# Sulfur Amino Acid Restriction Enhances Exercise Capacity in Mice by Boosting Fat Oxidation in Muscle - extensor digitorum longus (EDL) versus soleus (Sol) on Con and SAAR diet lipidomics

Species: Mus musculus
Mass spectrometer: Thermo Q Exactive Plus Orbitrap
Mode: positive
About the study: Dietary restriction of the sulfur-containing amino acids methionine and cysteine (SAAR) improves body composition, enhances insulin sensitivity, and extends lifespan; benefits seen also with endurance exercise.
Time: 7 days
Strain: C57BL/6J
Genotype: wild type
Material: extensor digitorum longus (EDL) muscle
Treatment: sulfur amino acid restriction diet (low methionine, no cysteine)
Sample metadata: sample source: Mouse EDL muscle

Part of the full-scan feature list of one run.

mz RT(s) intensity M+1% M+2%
705.940 795 2.5e5 - -
685.054 795 2.1e5 44 -
660.639 795 2.1e5 - -
744.494 797 3.8e5 46 -
383.351 797 3.2e5 - -
508.508 797 2.7e5 - -
823.652 797 2.6e5 47 -
707.140 797 2.1e5 45 -
251.081 798 2.1e5 - -
491.482 800 2.3e5 - -
679.448 801 1.8e6 40 14
814.535 801 1.2e6 51 -
766.535 801 4.7e5 55 -
609.591 801 3.7e5 54 -
900.550 801 2.9e5 74 -
752.537 801 2.6e5 - -
766.553 801 2.3e5 - -
784.488 802 1.1e6 54 -
381.336 802 3.1e5 - -
876.549 804 3.8e5 56 -
842.567 804 2.1e5 - -
738.506 805 1.1e6 45 -
714.506 805 7.2e5 45 10
519.513 805 6.3e5 42 -
751.572 805 2.5e5 - -
608.597 807 6.4e5 39 -
868.525 807 4.0e5 55 -
831.336 807 3.0e5 - -
888.622 807 2.8e5 62 -
568.565 807 2.1e5 - -
491.409 808 1.1e6 29 -
591.570 808 2.8e5 - -
829.802 808 2.4e5 53 -
448.350 809 3.3e5 - -
521.529 811 1.6e6 37 9
647.422 811 1.6e6 46 9
416.388 811 5.2e5 42 -
733.182 811 5.0e5 48 -
524.373 811 4.9e5 40 -
463.425 811 3.6e5 - -
